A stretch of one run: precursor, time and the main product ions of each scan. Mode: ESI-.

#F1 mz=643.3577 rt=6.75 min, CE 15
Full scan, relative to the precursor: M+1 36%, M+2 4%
m/z (Th)  rel_int
643.359  100
113.025  7
547.279  7
398.292  6
468.261  6
249.112  6
359.922  5
175.023  5
510.134  5
238.104  5
466.210  4
462.131  4
85.030  4
231.075  4

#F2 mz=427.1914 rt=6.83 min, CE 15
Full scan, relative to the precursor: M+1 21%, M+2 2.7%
m/z (Th)  rel_int
262.110  100
427.193  76
253.178  50
263.111  22
183.140  9
113.025  7
264.104  7
251.163  6
237.178  5
387.258  5
85.030  5
96.961  4
162.067  4
265.110  4

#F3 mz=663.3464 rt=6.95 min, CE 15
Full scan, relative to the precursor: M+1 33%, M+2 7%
m/z (Th)  rel_int
331.173  100
332.176  15
333.177  2
313.162  1

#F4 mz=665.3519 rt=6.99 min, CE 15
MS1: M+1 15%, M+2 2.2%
m/z (Th)  rel_int
367.154  100
368.156  26
189.972  9
96.960  7
369.147  4
275.023  4
277.022  4
369.159  3
191.969  2
190.976  1

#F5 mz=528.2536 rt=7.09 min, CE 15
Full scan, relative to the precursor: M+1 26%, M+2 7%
m/z (Th)  rel_int
448.299  100
528.254  80
449.303  28
450.305  4
404.311  3
402.295  2
96.960  1
74.025  1

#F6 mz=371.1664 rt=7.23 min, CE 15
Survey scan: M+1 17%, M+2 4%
m/z (Th)  rel_int
371.167  100
96.960  30
98.955  10
98.963  2
195.136  2
97.959  1
369.171  1

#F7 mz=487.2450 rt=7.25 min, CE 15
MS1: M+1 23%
m/z (Th)  rel_int
487.243  100
313.235  61
201.111  27
313.175  23
311.217  23
369.166  21
295.226  15
293.207  15
314.242  15
392.468  13
314.233  11
183.137  11
419.261  11
453.201  8

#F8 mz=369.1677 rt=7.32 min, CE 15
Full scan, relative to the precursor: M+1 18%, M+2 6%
m/z (Th)  rel_int
369.168  100
96.960  15
195.139  9
195.145  2
73.031  2
179.109  2
196.140  2
168.866  1
98.957  1
164.087  1
263.200  1
313.198  1
101.025  1
325.197  1

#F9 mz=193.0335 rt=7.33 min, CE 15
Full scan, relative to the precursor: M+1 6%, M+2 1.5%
m/z (Th)  rel_int
134.038  100
176.897  97
149.999  94
137.034  71
105.868  68
176.891  58
120.999  52
163.992  48
161.890  45

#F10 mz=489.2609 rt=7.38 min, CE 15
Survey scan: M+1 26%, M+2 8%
m/z (Th)  rel_int
315.191  100
446.282  60
444.270  38
489.260  36
75.009  27
317.209  27
113.022  26
313.235  25
314.240  23
236.043  19
176.033  18
269.188  16
421.157  16
410.761  14

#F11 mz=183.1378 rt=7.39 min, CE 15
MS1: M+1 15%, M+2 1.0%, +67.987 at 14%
m/z (Th)  rel_int
165.092  100
107.051  92
155.105  45
122.105  38

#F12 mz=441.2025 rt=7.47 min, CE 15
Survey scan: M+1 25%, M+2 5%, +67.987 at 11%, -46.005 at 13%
m/z (Th)  rel_int
441.208  100
337.190  81
263.158  58
405.264  54
383.238  52
269.209  48
243.195  42
219.003  41
265.174  40
197.154  39
397.089  38
263.165  36
157.122  36
319.189  30

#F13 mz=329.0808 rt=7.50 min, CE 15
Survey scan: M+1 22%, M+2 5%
m/z (Th)  rel_int
329.083  100
243.100  19
148.052  18
300.034  13
104.930  12
220.132  11
132.058  7
224.083  7
264.990  7
240.168  6
119.051  6
273.020  6
173.872  6
130.083  6

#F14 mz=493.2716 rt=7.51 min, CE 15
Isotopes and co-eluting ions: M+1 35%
m/z (Th)  rel_int
493.269  100
319.226  65
85.029  36
317.209  33
95.014  24
479.922  22
113.024  22
433.245  14
241.197  13
150.970  11
320.229  11
346.201  11
157.016  10
277.213  10

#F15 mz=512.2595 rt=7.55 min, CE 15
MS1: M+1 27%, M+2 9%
m/z (Th)  rel_int
432.304  100
512.259  87
433.308  32
388.317  7
434.312  4
74.025  3
96.960  3
389.320  1

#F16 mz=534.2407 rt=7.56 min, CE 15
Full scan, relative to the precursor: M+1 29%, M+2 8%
m/z (Th)  rel_int
534.240  100
96.960  7
439.245  2
437.232  1
118.943  1
459.213  1
415.295  1
465.235  1
118.938  1
205.053  1
438.234  1
454.242  1
224.057  1

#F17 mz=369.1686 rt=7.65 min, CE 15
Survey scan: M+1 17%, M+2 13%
m/z (Th)  rel_int
369.168  100
96.960  17
197.154  7
310.807  5
126.874  5
158.932  3
201.138  3
279.054  3
113.026  3
101.940  3
113.023  3
231.064  3
325.209  2
85.029  2

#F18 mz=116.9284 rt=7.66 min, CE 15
m/z (Th)  rel_int
99.926  100
116.929  40
87.332  10
100.926  7

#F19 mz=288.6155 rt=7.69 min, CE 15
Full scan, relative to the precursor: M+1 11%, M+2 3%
m/z (Th)  rel_int
96.961  100
247.004  76
248.092  48
277.911  38
241.958  37
244.055  32
73.969  29
220.141  29
285.322  29
106.981  27
283.916  26
212.117  25
123.144  24
97.109  21

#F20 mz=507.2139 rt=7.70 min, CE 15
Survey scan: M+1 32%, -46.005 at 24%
m/z (Th)  rel_int
287.199  100
507.214  36
288.201  23
331.187  12
463.230  5
463.219  4
289.205  3
332.191  3
464.229  3
285.182  2
113.024  2
85.029  1

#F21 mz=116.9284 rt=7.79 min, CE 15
m/z (Th)  rel_int
99.926  100
116.926  21
100.926  16
100.079  7

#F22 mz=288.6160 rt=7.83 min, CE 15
m/z (Th)  rel_int
96.959  100
224.063  20
106.979  18
112.921  16
154.894  15
130.130  14
165.893  14
163.935  13
166.204  12
205.062  12
97.080  12
245.191  12
79.937  11
240.154  11

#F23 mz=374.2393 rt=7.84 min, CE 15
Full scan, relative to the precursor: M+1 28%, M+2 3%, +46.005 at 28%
m/z (Th)  rel_int
374.239  100
112.985  9
207.130  8
174.094  7
149.908  7
198.039  6
245.151  5
210.929  5
239.172  5
298.158  5
183.012  5
281.899  5
163.085  5
199.170  4

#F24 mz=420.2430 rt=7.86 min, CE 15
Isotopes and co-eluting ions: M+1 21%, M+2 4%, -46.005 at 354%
m/z (Th)  rel_int
374.238  100
310.788  84
375.243  72
379.283  69
252.127  64
374.228  61
149.903  55
96.960  50
374.253  46
354.223  44
374.837  40
158.033  39
312.300  39
243.177  37

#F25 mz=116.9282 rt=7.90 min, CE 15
m/z (Th)  rel_int
99.925  100
99.928  88
116.929  30
100.924  17
101.923  16

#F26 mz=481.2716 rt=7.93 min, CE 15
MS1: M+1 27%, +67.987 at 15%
m/z (Th)  rel_int
481.279  100
149.060  53
113.025  50
102.932  48
359.814  45
189.030  45
369.170  39
186.885  38
172.969  36
300.802  36
349.169  36
75.009  36
349.209  33
146.924  32

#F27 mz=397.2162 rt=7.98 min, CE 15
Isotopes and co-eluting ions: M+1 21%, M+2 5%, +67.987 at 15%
m/z (Th)  rel_int
331.168  100
116.930  85
397.222  81
397.214  60
314.115  44
114.026  37
141.094  36
113.024  34
186.871  33
261.185  31
173.866  31
149.058  30
313.232  30
104.930  29

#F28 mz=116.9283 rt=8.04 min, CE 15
m/z (Th)  rel_int
99.924  100
100.926  26
89.757  16
116.925  16

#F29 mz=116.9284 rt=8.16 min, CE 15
m/z (Th)  rel_int
99.926  100
101.932  22
107.908  17
84.108  11

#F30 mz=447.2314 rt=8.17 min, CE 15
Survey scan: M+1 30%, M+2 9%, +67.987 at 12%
m/z (Th)  rel_int
447.230  100
268.882  7
429.226  6
85.029  6
205.262  6
351.152  5
401.787  4
101.024  4
325.175  4
314.891  4
293.800  4
163.077  4
263.844  3
113.021  3

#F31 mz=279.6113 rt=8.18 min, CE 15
m/z (Th)  rel_int
106.982  100
96.961  77
274.891  72
79.958  68
130.091  68
234.079  40
137.941  38
171.861  30
136.090  28
206.254  28

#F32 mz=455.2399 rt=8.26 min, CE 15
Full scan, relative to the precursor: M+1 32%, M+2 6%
m/z (Th)  rel_int
455.240  100
96.961  7
391.282  3
429.849  2
411.181  1
412.689  1
391.483  1
441.781  1
274.789  1
294.789  1
339.111  1
300.830  1
390.268  1
138.913  1

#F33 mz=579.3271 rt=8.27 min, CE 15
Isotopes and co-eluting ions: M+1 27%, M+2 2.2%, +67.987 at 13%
m/z (Th)  rel_int
498.276  100
500.284  69
263.913  39
500.275  30
274.878  30
439.440  26
198.870  26
194.908  24
413.333  24
179.048  21
472.946  20
499.436  18
514.311  18
292.757  16

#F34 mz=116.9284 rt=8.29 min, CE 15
m/z (Th)  rel_int
99.925  100
116.930  32
101.929  18
108.991  9
74.884  9

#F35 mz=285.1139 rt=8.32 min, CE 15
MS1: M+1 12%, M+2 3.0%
m/z (Th)  rel_int
269.081  100
285.114  91
79.958  67
96.960  54
270.085  28
175.017  17
149.908  14
255.057  13
270.903  12
106.978  9
124.951  9
192.083  7
266.179  6
200.996  6

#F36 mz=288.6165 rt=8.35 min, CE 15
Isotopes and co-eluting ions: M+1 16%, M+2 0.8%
m/z (Th)  rel_int
96.960  100
79.957  27
200.080  15
106.981  14
210.038  14
274.130  14
73.079  13
283.209  13
124.008  12
241.297  11
165.006  10
98.939  10
117.929  10
94.978  9

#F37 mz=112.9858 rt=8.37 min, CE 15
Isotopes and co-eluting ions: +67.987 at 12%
m/z (Th)  rel_int
99.927  100
83.932  45
100.149  22

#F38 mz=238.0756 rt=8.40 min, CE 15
m/z (Th)  rel_int
54.543  100
150.917  73
77.254  49
209.901  33
76.972  32
85.759  31

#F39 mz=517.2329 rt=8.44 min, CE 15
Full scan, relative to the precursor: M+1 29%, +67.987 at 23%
m/z (Th)  rel_int
449.248  100
450.257  27
517.233  19
450.242  15
73.031  15
129.937  13
293.841  11
451.248  10
311.168  9
232.828  9
440.334  9
431.230  8
322.827  7
186.044  7

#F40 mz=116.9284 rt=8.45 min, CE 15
m/z (Th)  rel_int
99.926  100
116.926  43
100.111  12

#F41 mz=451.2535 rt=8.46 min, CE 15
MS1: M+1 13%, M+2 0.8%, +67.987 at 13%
m/z (Th)  rel_int
265.086  100
143.898  80
314.181  59
451.258  59
348.748  55
99.927  51
157.028  51
224.803  41
315.229  41
101.941  37
311.036  35
317.732  33
272.786  31
392.291  31

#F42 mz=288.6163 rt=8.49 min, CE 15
m/z (Th)  rel_int
96.960  100
124.005  93
196.900  26
162.915  23
106.981  22
231.068  22
153.108  22
102.064  22
81.956  18
100.933  18
163.030  18
112.143  18
191.041  17
224.108  17

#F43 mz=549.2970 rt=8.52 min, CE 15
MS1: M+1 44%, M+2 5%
m/z (Th)  rel_int
125.941  100
549.292  57
506.190  42
235.981  41
124.934  34
439.243  34
224.886  31
146.923  27
160.934  27
256.242  27
278.836  27
300.803  27
399.919  27
138.909  25

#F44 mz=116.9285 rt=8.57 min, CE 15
m/z (Th)  rel_int
99.927  100
116.927  72
58.069  28
73.101  28
105.974  28
101.924  24
107.128  21

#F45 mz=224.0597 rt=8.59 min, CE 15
m/z (Th)  rel_int
114.510  100
97.940  52
121.029  30

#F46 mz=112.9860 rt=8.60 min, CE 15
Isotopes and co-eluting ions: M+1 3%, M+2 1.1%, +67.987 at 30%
m/z (Th)  rel_int
99.927  100

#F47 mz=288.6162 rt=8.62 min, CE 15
m/z (Th)  rel_int
96.960  100
204.142  78
200.902  70
148.017  67
245.837  67
124.008  64
199.143  61
223.042  58
101.936  51
188.032  51
116.929  48
227.978  43
212.213  40
98.956  37

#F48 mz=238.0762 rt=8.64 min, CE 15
m/z (Th)  rel_int
132.903  100
96.963  54
150.915  44
96.960  43
211.950  34
224.043  29
151.918  26
195.176  26

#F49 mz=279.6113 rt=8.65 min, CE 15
m/z (Th)  rel_int
267.075  100
267.082  73
96.961  62
243.057  51
184.954  48
193.122  38
143.897  28
164.008  27
183.013  25
235.018  25

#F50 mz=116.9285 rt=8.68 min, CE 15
m/z (Th)  rel_int
99.926  100
116.929  22
101.972  21
101.927  17
80.060  15
109.097  8
116.925  6

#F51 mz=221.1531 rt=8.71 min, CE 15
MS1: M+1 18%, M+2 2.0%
m/z (Th)  rel_int
221.151  100

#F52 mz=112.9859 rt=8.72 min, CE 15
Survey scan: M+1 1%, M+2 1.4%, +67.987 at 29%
m/z (Th)  rel_int
99.927  100
83.097  6

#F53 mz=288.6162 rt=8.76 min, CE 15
m/z (Th)  rel_int
141.814  100
279.300  95
279.192  92
77.010  82
285.064  77
127.143  74
185.118  72
215.965  69
267.314  69
96.959  66
144.849  59
156.863  56
253.757  56
140.966  51

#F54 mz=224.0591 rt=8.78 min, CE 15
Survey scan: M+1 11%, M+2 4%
m/z (Th)  rel_int
96.959  100
119.771  33

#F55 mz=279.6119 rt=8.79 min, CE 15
m/z (Th)  rel_int
161.904  100
251.047  84
197.857  73
168.075  45
267.135  39
193.067  36
96.961  36
183.012  34
219.176  34

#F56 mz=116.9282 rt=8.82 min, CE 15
m/z (Th)  rel_int
99.925  100
116.929  20
105.110  15
63.004  11
71.935  10

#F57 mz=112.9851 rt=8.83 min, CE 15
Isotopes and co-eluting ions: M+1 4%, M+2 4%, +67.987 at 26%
m/z (Th)  rel_int
99.925  100
101.962  19
100.123  12

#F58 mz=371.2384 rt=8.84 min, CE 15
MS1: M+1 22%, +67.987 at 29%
m/z (Th)  rel_int
315.249  100
297.240  39
139.969  39
92.918  29
177.870  23
97.095  22
316.258  16
212.891  14
323.133  14
241.836  14
197.155  13
84.908  11
108.026  11
178.860  11

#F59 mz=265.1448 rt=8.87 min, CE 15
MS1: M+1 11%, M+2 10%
m/z (Th)  rel_int
265.144  100
96.960  27
251.045  15
95.953  12
218.190  10
223.204  10
135.007  9
238.023  9
258.120  8

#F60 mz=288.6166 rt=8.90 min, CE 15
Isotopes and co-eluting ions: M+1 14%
m/z (Th)  rel_int
96.960  100
270.839  100
247.296  88
83.948  84
254.808  81
87.884  79
152.017  77
107.025  74
249.165  67
124.005  65
228.183  65
230.839  65
149.958  58
177.025  58

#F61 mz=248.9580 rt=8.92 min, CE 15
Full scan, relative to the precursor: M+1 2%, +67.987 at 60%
m/z (Th)  rel_int
52.987  100
151.051  63
184.997  52
136.936  23

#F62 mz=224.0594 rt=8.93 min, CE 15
m/z (Th)  rel_int
65.085  100
61.240  73

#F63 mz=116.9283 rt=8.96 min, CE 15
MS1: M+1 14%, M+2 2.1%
m/z (Th)  rel_int
116.928  100
99.926  97
100.128  80
116.932  32
71.999  24
95.075  18
80.937  17

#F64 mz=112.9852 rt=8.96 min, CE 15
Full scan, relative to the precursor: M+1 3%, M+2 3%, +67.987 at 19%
m/z (Th)  rel_int
99.925  100

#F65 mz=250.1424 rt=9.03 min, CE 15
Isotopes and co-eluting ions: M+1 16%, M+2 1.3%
m/z (Th)  rel_int
250.142  100
234.109  6
235.120  3
163.076  3
205.125  3
148.052  3
149.055  3
138.161  3
161.061  2
177.092  2
182.975  2
174.989  2
222.919  2
220.095  2

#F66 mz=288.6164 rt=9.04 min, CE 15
m/z (Th)  rel_int
64.042  100
96.960  90
126.011  86
198.051  52
173.068  50
156.865  43
183.209  40
207.061  40
145.066  38

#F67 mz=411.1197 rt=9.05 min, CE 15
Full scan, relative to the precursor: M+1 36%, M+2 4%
m/z (Th)  rel_int
309.180  100
146.941  90
274.883  87
411.118  87
206.897  62
102.932  57
332.079  57
393.116  56
102.947  48
211.104  48
223.043  43
276.837  41
331.068  39
171.940  38

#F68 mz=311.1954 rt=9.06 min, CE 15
m/z (Th)  rel_int
149.098  100
183.010  67
119.049  32
149.093  32
311.195  29
150.098  24
240.071  13
247.208  11
147.979  9
181.065  9
195.029  9
206.849  9
96.959  8
134.073  7

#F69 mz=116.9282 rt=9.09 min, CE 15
m/z (Th)  rel_int
100.039  100
99.925  99
53.052  64
116.927  49
77.986  43
108.096  39
101.920  32
99.928  31
91.042  28
101.926  24
113.943  22

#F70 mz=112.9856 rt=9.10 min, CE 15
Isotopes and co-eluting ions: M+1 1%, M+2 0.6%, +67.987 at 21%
m/z (Th)  rel_int
99.925  100
83.673  31
77.095  20
94.481  8

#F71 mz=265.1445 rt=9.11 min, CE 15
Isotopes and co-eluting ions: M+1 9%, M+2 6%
m/z (Th)  rel_int
265.146  100
96.961  42
251.042  40
199.173  25
159.887  17
158.013  14
143.079  10
188.965  8
218.952  8
181.991  6

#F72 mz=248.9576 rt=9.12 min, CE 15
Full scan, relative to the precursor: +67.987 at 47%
m/z (Th)  rel_int
206.160  100
236.119  75
232.826  73
159.893  53
135.048  51
205.965  46
235.055  39

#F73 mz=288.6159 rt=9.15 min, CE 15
m/z (Th)  rel_int
173.083  100
188.806  65
96.962  54
63.991  42
140.967  42
217.070  42
229.927  41
226.764  39
262.085  38
175.919  35
273.699  33
100.933  32
164.116  32
176.172  32

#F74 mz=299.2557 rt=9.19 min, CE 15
m/z (Th)  rel_int
299.258  100
282.250  10
138.968  8
281.241  7
271.223  5
215.138  5
129.055  4
141.128  4
116.929  4
138.908  4
297.241  4
186.018  3
186.227  3
162.889  3

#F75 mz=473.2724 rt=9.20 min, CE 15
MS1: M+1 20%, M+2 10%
m/z (Th)  rel_int
473.272  100
205.158  34
205.153  10
223.090  10
340.200  9
383.134  9
95.062  8
340.822  8
296.842  8
457.235  7
206.160  6
203.248  6
458.242  6
270.213  5

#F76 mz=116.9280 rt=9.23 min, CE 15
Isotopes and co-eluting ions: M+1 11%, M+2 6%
m/z (Th)  rel_int
99.925  100
116.931  54
88.972  45
101.926  45
86.983  32
108.927  28
81.038  26
100.925  26
86.104  25
53.059  22
116.927  22
74.966  11

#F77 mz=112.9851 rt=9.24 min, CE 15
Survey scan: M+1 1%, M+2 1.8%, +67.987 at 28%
m/z (Th)  rel_int
99.925  100
58.197  59
100.075  45

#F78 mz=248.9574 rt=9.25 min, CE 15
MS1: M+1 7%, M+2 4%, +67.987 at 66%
m/z (Th)  rel_int
135.095  100
74.001  60
99.926  44
203.956  29
181.992  22
162.946  19
188.975  19

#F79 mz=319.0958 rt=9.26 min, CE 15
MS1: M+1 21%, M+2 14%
m/z (Th)  rel_int
116.927  100
261.017  33
78.958  26
180.996  26
258.109  22

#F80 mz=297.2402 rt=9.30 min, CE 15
m/z (Th)  rel_int
183.013  100
183.140  44
125.098  33
213.037  26
208.869  21
255.131  19
121.034  17
227.176  17
297.241  16
183.136  14
169.155  13
253.843  13
120.056  13
159.893  12

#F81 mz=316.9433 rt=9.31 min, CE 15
m/z (Th)  rel_int
112.986  100
96.968  61
84.938  55
130.052  43
208.865  33
116.929  29
108.900  26
199.848  25
273.095  25
182.895  24

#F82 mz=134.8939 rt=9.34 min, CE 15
m/z (Th)  rel_int
94.431  100

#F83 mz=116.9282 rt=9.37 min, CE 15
m/z (Th)  rel_int
99.925  100
98.907  46
116.929  45
53.028  36
101.925  21
106.031  21
93.006  19
90.062  17
53.904  17
71.056  14
90.066  13
68.040  12
110.947  12
74.944  11

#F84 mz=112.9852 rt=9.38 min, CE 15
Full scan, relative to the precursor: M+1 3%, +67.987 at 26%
m/z (Th)  rel_int
100.084  100
97.930  42
99.925  32
83.929  26

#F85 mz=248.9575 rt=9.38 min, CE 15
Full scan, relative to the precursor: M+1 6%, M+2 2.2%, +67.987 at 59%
m/z (Th)  rel_int
162.042  100
148.901  73
235.113  70

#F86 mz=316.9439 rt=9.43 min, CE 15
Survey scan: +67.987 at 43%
m/z (Th)  rel_int
99.926  100
100.927  61
208.833  56
206.896  53
116.924  50
199.847  42
51.957  39
184.872  39

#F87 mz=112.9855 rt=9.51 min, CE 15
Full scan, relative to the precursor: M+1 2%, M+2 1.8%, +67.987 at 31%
m/z (Th)  rel_int
99.925  100
98.487  39
106.574  39
83.888  30
66.871  22
72.305  22

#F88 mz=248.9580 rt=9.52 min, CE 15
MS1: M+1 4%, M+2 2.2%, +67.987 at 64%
m/z (Th)  rel_int
132.901  100
109.024  80
160.970  72
203.998  72
102.867  70
189.006  64

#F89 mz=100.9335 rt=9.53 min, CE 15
m/z (Th)  rel_int
99.928  100
100.093  70
100.924  52

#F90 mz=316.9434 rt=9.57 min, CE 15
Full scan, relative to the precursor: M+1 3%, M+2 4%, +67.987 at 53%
m/z (Th)  rel_int
200.951  100
276.110  90
300.134  84
189.243  71
200.854  53
275.000  45
56.975  43
274.116  43
282.121  43
283.787  41
114.935  39
195.060  37
203.026  37
162.935  35

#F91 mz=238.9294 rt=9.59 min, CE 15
m/z (Th)  rel_int
151.051  100
99.926  81
150.916  67
194.907  51
98.941  49
115.920  49
138.020  39
206.824  37
191.954  33

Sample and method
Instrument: Waters SYNAPT G2-S
